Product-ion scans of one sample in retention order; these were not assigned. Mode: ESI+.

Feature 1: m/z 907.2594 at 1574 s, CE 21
vs (>50%): 97.0702 106.0874 270.8674 334.3287 752.7662 845.9740

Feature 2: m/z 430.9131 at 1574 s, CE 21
vs (>50%): 158.9641 | s (20-50%): 100.8955 147.0834 156.1523 279.3309 336.8694 378.0938 391.9652 429.1498

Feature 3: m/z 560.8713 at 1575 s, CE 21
vs (>50%): 203.0853 | s (20-50%): 72.8778 158.9642 192.7911 | m (5-20%): 152.1382

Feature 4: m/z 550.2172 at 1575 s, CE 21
vs (>50%): 108.0526 121.0964 223.2141 383.7213 404.9676 517.3787

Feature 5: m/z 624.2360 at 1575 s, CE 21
vs (>50%): 203.0859 624.2343 | s (20-50%): 221.0845 295.1031 | m (5-20%): 78.0898 113.8476 141.8579 239.0945 414.7293

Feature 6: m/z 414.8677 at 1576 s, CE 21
vs (>50%): 80.9481 235.2052 381.0200 | s (20-50%): 165.1768

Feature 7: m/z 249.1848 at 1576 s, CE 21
vs (>50%): 249.1838 | s (20-50%): 202.0898 | m (5-20%): 76.8783 77.0330 79.0231 86.0483 161.0956

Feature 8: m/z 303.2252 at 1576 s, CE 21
vs (>50%): 102.1276 | s (20-50%): 88.1120 202.0895 239.2413

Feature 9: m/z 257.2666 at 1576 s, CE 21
vs (>50%): 257.2667 | m (5-20%): 100.8759 | w (<5%): 85.0842 167.9161

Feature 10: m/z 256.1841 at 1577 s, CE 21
vs (>50%): 256.1842 | m (5-20%): 194.0096 | w (<5%): 85.0167 119.9252

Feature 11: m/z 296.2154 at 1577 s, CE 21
vs (>50%): 296.2154 | s (20-50%): 207.1856 | m (5-20%): 90.9768 125.1075 | w (<5%): 69.0928 109.9707 185.2328 272.1345 280.7097

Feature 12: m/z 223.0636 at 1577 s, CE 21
vs (>50%): 203.0851 223.0637 | m (5-20%): 50.9534 149.0236

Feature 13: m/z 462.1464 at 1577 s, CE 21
vs (>50%): 113.9578 119.0717 137.8348 139.1730 160.0957 201.1644 202.0896 279.0866 284.1859 447.2933

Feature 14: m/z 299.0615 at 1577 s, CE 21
vs (>50%): 53.9190 202.8624 265.0563 299.0621

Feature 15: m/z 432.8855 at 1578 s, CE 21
vs (>50%): 203.0852 | s (20-50%): 98.9844 | m (5-20%): 53.9443 58.9463 313.2939

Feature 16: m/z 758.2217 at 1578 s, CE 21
vs (>50%): 758.2215 | s (20-50%): 299.0616 | m (5-20%): 149.0449 221.0847 281.0512 341.0194 355.0711 359.0287 415.0369 429.0897 503.1074 | w (<5%): 184.0737 225.0427 239.0945

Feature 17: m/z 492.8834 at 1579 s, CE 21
vs (>50%): 102.1277 | s (20-50%): 158.9641 492.8848 | m (5-20%): 64.9775 76.0015 261.9970 263.1841 348.8210

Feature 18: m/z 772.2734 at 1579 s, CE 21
vs (>50%): 149.1693 159.1023 161.9964 355.8086 409.2173 458.4180 525.1882 738.8528

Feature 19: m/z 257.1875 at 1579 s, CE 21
vs (>50%): 257.1877 | m (5-20%): 51.0109 64.0706 71.0143 71.8932 232.9424 251.2426

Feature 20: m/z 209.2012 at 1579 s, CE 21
vs (>50%): 209.2012 | w (<5%): 73.0310 104.0537 137.1330 195.9788 204.9843

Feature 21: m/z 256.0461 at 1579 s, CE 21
vs (>50%): 194.0092 256.0460 | m (5-20%): 78.0861 88.0756

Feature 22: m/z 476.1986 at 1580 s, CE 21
vs (>50%): 203.0852 | m (5-20%): 65.8901 104.9716 148.8471 193.8908 322.8964 396.9745

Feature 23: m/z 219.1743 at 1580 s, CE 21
vs (>50%): 219.1741 | s (20-50%): 203.0852 | w (<5%): 70.8875 85.0646 89.9540 101.9725 160.2033 164.8179 177.0908

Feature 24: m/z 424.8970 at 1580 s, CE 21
vs (>50%): 158.9641 203.0852 424.8969 | m (5-20%): 86.0620 94.0243 350.2272 364.7325 365.1920 365.8164

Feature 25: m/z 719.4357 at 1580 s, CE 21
vs (>50%): 96.9792 145.9863 160.9147 203.0855 249.9979 293.3629 294.3232 409.7245

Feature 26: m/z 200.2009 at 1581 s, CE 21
vs (>50%): 200.2010 | s (20-50%): 140.1434

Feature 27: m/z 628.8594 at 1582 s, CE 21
vs (>50%): 202.0781 | s (20-50%): 203.0851 | m (5-20%): 151.1934 158.9642 356.2195 557.8710 580.9807

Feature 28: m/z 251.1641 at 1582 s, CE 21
vs (>50%): 251.1636 | m (5-20%): 98.9844 100.0262 133.9705 161.8860 196.2309 223.0755

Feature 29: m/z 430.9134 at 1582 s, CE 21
vs (>50%): 158.9637 202.0779 | s (20-50%): 98.9841 203.0844 | m (5-20%): 117.0737 140.9817 155.8856 175.0874 277.1960 277.2153 282.1180 398.2005 408.6718

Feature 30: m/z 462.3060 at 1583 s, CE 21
vs (>50%): 59.0190 60.0808 68.9379 104.1219 117.9833 176.9527 226.7520 305.2815 337.9198 | s (20-50%): 140.0099

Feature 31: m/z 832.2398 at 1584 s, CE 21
vs (>50%): 355.0697 832.2395 | s (20-50%): 299.0622 | m (5-20%): 100.8841 145.0656 221.0847 239.0956 257.9215 281.0520 359.0297 415.0385 429.0898 466.2356 728.2407

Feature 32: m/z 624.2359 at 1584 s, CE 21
vs (>50%): 295.1034 624.2368 | s (20-50%): 225.0432 245.2037 303.0929 426.2677 532.4907

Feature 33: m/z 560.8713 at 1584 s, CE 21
vs (>50%): 203.0854 | s (20-50%): 158.9642 424.8949 560.8748 | m (5-20%): 103.1132 209.9768 475.6732

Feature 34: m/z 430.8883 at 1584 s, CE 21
vs (>50%): 98.9843 158.9639 208.9534 | s (20-50%): 65.9318 88.9289 158.1638 185.8155 234.0802 269.3349 272.1948 287.0214 348.3571 381.2296 430.8864

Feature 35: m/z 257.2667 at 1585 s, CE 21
vs (>50%): 257.2668 | w (<5%): 58.9053 67.9685 154.1092 195.0124

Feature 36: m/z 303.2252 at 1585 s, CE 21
vs (>50%): 102.1277 203.0851 | m (5-20%): 120.0118 137.1409 151.1193 172.1673 234.9147 237.1339

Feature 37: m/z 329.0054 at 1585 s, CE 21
vs (>50%): 51.5248 53.4759 66.8864 69.6844 71.5676 79.2219 101.9486 105.1585 128.6934 130.5985 131.5182

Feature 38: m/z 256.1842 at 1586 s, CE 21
vs (>50%): 256.1841 | m (5-20%): 194.0092 | w (<5%): 88.0757

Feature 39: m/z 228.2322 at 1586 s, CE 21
vs (>50%): 228.2321 | m (5-20%): 168.1748

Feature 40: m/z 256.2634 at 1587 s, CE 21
vs (>50%): 256.2633 | m (5-20%): 194.0092

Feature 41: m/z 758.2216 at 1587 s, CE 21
vs (>50%): 758.2213 | s (20-50%): 299.0619 | m (5-20%): 149.0447 184.0737 221.0846 239.0949 281.0507 341.0183 355.0687 359.0280 415.0370 429.0883 503.1075 | w (<5%): 225.0432

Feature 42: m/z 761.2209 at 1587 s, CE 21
vs (>50%): 184.0733 761.2200 | m (5-20%): 105.0701 144.0831 278.7123 300.0620 500.2506 | w (<5%): 108.0999

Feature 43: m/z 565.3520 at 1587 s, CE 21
vs (>50%): 565.3529 | s (20-50%): 133.0861 228.0491 276.8697 285.0227 374.3586 472.9789

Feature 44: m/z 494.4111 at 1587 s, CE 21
vs (>50%): 203.0851 | s (20-50%): 102.1277 | m (5-20%): 60.8947 61.9268 70.0484 81.0406 131.8804 160.9114 281.9187 309.2688 383.4711 488.2359

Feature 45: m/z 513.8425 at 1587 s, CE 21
vs (>50%): 203.0853 | m (5-20%): 88.0500 169.9928 271.0147 304.3791 446.8503 475.1624

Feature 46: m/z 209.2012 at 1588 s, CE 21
vs (>50%): 209.2011 | w (<5%): 64.9071 149.0233 203.0851

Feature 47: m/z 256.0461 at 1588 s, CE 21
vs (>50%): 194.0094 256.0460

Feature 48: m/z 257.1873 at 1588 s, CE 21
vs (>50%): 257.1874 | m (5-20%): 195.0125 | w (<5%): 62.8902 113.9134

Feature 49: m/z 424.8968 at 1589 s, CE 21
vs (>50%): 158.9641 424.8970 | m (5-20%): 90.9766 119.9071 220.1082 281.1364 365.1932

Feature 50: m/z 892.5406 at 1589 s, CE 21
vs (>50%): 892.5404 | m (5-20%): 105.0699 120.0664 133.0859 233.8108 248.7697 520.4036

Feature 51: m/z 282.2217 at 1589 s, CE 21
vs (>50%): 282.2216 | m (5-20%): 50.0632 52.8942 83.9680 99.0864 138.8593

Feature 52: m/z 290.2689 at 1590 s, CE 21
vs (>50%): 290.2686 | s (20-50%): 203.0851 | m (5-20%): 80.9167 193.0717 | w (<5%): 242.8997 271.8415

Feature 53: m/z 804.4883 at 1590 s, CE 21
vs (>50%): 804.4896 | s (20-50%): 89.0597 | m (5-20%): 93.8778 105.0699 133.0862 146.9467 158.0113 259.2189 341.2752 367.1489 381.3103 552.5677

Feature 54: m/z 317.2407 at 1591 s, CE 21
vs (>50%): 102.1277 | s (20-50%): 299.1619 | m (5-20%): 50.0185 119.1350 125.8410 161.1814 222.0107

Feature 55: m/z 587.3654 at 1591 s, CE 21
vs (>50%): 587.3647 | s (20-50%): 105.0700 | m (5-20%): 71.0699 89.0598 133.0859 358.0033

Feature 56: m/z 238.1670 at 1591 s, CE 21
vs (>50%): 238.1669 | s (20-50%): 131.0854 | m (5-20%): 101.8800 132.0887 182.0807 222.7700

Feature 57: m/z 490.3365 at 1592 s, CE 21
vs (>50%): 75.0207 88.1122 134.8325 139.0067 252.0661 | s (20-50%): 81.9528

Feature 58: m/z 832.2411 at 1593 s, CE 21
vs (>50%): 355.0694 832.2377 | s (20-50%): 299.0618 | m (5-20%): 149.0445 239.0949 249.7711 269.1522 281.0516 285.0099 356.0699 415.0366 429.0884 534.0597 740.1862

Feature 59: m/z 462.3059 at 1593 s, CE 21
vs (>50%): 60.0807 | s (20-50%): 104.0782 462.3087 | m (5-20%): 52.9598 55.9874 66.9339 261.9608

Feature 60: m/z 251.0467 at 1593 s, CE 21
vs (>50%): 251.0468 | m (5-20%): 59.0491 98.9844 174.9923 195.1014 | w (<5%): 146.0477 187.9681 204.2290 233.1906

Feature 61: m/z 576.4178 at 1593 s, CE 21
vs (>50%): 102.1276 | s (20-50%): 576.4165 | m (5-20%): 70.9827 87.0819 329.2384 362.2233 363.2987 382.1984

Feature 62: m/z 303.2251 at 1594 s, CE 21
vs (>50%): 102.1276 | s (20-50%): 237.1340 | m (5-20%): 58.9382

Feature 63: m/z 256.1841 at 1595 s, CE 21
vs (>50%): 256.1842 | m (5-20%): 194.0092 | w (<5%): 102.0914

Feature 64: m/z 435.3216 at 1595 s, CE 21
vs (>50%): 94.9896 102.0915 130.8299 175.0002 232.8798 238.0345 355.3522

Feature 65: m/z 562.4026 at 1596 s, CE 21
vs (>50%): 88.1120 | s (20-50%): 562.4014 | m (5-20%): 98.1123 106.8723 203.9018 211.9453 248.7738 346.3256

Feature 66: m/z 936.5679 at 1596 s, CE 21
vs (>50%): 936.5667 | m (5-20%): 105.0698 133.0859 163.8730 218.2556 225.1279 404.3839 409.1082 585.6741 644.3635 797.4377 | w (<5%): 479.1347

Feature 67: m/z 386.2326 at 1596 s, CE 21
vs (>50%): 51.9560 60.0810 104.0716 237.0559

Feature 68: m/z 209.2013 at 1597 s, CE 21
vs (>50%): 209.2012 | w (<5%): 149.0233 191.1431 191.1794 191.2309

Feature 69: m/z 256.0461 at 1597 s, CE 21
vs (>50%): 194.0092 256.0460 | m (5-20%): 88.0757

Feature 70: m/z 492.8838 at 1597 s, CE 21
vs (>50%): 102.1277 | w (<5%): 85.1013 103.1311 158.9641 492.8817

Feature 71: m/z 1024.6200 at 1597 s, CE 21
vs (>50%): 1024.6218 | s (20-50%): 203.0850 | m (5-20%): 133.0859 183.1768 225.1270 239.8093 291.1357 350.8256 407.9530 519.4697 590.0035 938.9569

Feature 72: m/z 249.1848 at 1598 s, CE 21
vs (>50%): 249.1845 | m (5-20%): 249.0292 249.1478 249.2203

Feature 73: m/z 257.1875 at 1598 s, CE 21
vs (>50%): 257.1876 | w (<5%): 100.0998 195.0125

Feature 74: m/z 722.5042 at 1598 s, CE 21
vs (>50%): 722.5055 | s (20-50%): 116.1536 123.0108 414.7803 614.7428

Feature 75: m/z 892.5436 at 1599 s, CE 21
vs (>50%): 892.5418 | m (5-20%): 105.0700 133.0859 225.1268 480.3785 583.2603 858.8584 | w (<5%): 102.9935

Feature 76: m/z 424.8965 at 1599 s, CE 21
vs (>50%): 158.9642 203.0853 424.8980 | s (20-50%): 89.0600 239.1485 365.1925 407.3358 | m (5-20%): 224.8150 243.7368 246.8817 288.9232 331.8401 334.8246

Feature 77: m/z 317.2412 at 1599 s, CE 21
vs (>50%): 102.1276 | s (20-50%): 299.1609 | m (5-20%): 160.1266 205.1660 209.9168 262.3131 296.8208

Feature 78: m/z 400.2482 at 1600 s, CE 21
vs (>50%): 53.0310 98.9188 146.1570 155.1998 172.8687 173.0291

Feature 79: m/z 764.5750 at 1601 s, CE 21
vs (>50%): 102.1277 | s (20-50%): 764.5728 | m (5-20%): 82.1152 108.8733 543.9520

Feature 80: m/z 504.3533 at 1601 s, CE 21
vs (>50%): 102.1278 | s (20-50%): 203.0851 504.3504 | m (5-20%): 167.7935 236.1761 259.1642 283.3300

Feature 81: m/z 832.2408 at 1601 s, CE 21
vs (>50%): 355.0698 832.2370 | s (20-50%): 299.0616 | m (5-20%): 149.0447 158.9641 221.0845 221.1800 239.0947 281.0521 359.0274 363.2871 415.0350 429.0901 662.4557

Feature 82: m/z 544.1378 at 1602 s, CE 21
vs (>50%): 544.1368 | m (5-20%): 102.1278 110.8545 150.0089 167.9935 227.0835 526.1281 532.9251 | w (<5%): 81.9149 105.0698 199.0887 409.1471

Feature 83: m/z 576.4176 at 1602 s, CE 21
vs (>50%): 102.1277 | s (20-50%): 576.4187 | w (<5%): 85.1012 104.0546 334.6935 341.6985 393.3259 427.3846 506.9977

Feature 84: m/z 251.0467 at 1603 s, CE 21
vs (>50%): 251.0467 | w (<5%): 68.9651 121.8979

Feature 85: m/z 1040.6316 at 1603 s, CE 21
vs (>50%): 1040.6292 | m (5-20%): 133.0860 219.8237 220.0938 329.1903 370.9362 401.8825 727.3369 914.8693

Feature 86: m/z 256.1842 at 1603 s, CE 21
vs (>50%): 256.1842 | m (5-20%): 194.0093

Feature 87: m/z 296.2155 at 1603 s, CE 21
vs (>50%): 296.2157 | s (20-50%): 125.1073 207.1856 | w (<5%): 203.2270 237.2271

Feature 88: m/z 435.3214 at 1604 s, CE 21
vs (>50%): 82.9793 91.1222 256.0119 288.2668 370.4445 385.7863 404.1058

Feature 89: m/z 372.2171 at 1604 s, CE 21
vs (>50%): 356.0711 | s (20-50%): 60.0809 73.0468 286.0100 357.0679 | m (5-20%): 52.9948 53.0273 210.8183 254.0554 309.1277 317.1314

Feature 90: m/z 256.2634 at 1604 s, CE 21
vs (>50%): 256.2633 | w (<5%): 194.0094

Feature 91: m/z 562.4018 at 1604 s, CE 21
vs (>50%): 88.1120 | s (20-50%): 562.4019 | w (<5%): 86.9495 111.9635 124.0729 158.9640 177.2196 521.7460 560.4053

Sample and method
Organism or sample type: Homo sapiens; human cytomegalovirus
Mass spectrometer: Thermo Orbitrap Exploris 240
Preparation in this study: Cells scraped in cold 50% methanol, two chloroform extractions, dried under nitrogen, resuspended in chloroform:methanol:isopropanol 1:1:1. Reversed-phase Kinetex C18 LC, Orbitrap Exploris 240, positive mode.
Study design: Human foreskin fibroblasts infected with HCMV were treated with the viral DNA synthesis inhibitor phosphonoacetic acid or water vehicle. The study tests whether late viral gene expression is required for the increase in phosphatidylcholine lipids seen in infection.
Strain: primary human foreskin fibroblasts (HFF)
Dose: 100 ug/mL
Time: 72 hours post infection
Method: positive mode, reversed phase C18
Treatment: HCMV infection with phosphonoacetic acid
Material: cultured primary fibroblast cells
Project: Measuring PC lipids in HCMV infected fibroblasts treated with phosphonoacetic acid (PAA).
